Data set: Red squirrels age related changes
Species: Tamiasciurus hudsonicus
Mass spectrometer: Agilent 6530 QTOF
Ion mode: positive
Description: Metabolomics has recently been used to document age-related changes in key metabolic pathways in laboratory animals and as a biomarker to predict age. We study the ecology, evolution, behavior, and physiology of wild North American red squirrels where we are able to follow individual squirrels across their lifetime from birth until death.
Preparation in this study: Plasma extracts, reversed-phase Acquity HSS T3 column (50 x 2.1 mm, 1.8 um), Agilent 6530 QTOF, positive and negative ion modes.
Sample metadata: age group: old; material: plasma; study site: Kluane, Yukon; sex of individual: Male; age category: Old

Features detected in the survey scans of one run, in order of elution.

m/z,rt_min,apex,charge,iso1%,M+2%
855.600,17.95,2.9e3,2,90,-
828.064,17.96,1.1e4,-,-,-
251.164,17.96,6.2e3,1,22,-
830.065,17.96,6.1e3,2,66,-
833.809,17.96,3.9e3,2,121,-
830.812,17.96,3.4e3,1,48,-
663.852,17.96,3.3e3,-,-,-
659.858,17.97,1.4e4,-,-,-
660.057,17.97,1.3e4,1,12,-
344.226,17.97,1.0e4,1,25,12
660.257,17.97,1.0e4,-,-,-
269.176,17.97,7.1e3,1,25,-
660.457,17.97,7.0e3,-,-,-
662.852,17.97,4.5e3,-,-,-
657.060,17.97,2.9e3,-,-,-
659.658,17.98,7.6e3,1,51,-
810.333,17.98,4.8e3,-,-,-
810.582,17.99,7.7e3,2,80,-
817.869,18.00,9.1e3,-,-,-
810.831,18.00,7.7e3,2,58,-
663.452,18.00,4.9e3,-,-,-
782.824,18.00,5.2e3,2,75,-
782.574,18.00,3.5e3,2,149,-
421.274,18.02,3.8e3,1,32,-
947.408,18.03,1.7e4,1,18,-
947.159,18.03,1.2e4,2,124,-
435.290,18.03,1.1e4,1,35,10
947.907,18.03,9.6e3,1,14,-
453.300,18.03,7.5e3,1,35,9
663.252,18.03,6.4e3,-,-,-
946.908,18.04,7.0e3,-,-,-
663.051,18.04,5.9e3,1,41,-
317.247,18.04,5.4e3,1,23,-
660.855,18.04,2.7e3,-,-,-
493.280,18.05,1.0e4,1,29,8
830.316,18.05,5.2e3,-,-,-
663.651,18.05,4.1e3,-,-,-
409.258,18.05,4.1e3,1,28,-
479.333,18.05,3.0e3,-,-,-
551.284,18.05,1.4e4,1,33,14
